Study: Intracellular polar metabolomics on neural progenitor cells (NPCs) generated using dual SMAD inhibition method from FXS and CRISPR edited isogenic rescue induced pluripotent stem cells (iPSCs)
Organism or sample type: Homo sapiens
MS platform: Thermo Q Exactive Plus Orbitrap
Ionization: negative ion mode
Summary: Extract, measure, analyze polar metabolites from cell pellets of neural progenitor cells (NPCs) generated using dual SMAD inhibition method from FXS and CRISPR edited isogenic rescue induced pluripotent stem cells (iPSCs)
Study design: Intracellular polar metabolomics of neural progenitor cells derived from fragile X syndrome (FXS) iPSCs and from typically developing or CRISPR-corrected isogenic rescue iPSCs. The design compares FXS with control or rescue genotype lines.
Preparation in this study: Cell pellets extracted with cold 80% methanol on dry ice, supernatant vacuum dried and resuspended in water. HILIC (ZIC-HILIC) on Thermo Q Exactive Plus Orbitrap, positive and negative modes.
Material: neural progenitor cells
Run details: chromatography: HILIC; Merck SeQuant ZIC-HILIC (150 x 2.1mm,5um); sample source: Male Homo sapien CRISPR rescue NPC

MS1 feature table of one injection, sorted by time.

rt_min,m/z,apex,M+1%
5.33,189.089,1.2e5,-
5.33,213.078,1.2e5,-
5.33,115.029,1.1e5,-
5.33,121.003,9.9e4,-
5.33,206.068,9.9e4,-
5.33,94.976,9.7e4,-
5.33,217.072,9.4e4,-
5.33,150.041,9.2e4,-
5.33,137.071,8.4e4,-
5.33,197.082,8.1e4,-
5.33,155.045,8.1e4,-
5.33,138.055,8.0e4,-
5.33,322.069,3.8e5,8
5.35,81.044,6.9e5,-
5.35,85.028,4.7e5,-
5.35,160.051,4.3e5,-
5.35,146.035,3.7e5,-
5.35,138.066,3.0e5,-
5.35,116.024,2.8e5,-
5.35,188.057,2.6e5,-
5.35,138.030,2.5e5,-
5.35,161.082,2.4e5,-
5.35,120.019,2.3e5,-
5.35,203.093,2.1e5,-
5.35,191.057,2.0e5,-
5.35,147.030,1.7e5,-
5.35,174.066,1.7e5,-
5.35,188.093,1.6e5,-
5.35,178.061,1.5e5,-
5.35,151.061,1.4e5,-
5.35,98.035,1.4e5,-
5.35,177.041,1.4e5,-
5.35,176.046,1.3e5,-
5.35,178.072,1.3e5,-
5.35,94.992,1.3e5,-
5.35,122.071,1.3e5,-
5.35,158.054,1.3e5,-
5.35,201.089,1.1e5,-
5.35,172.051,1.1e5,-
5.35,126.018,1.1e5,-
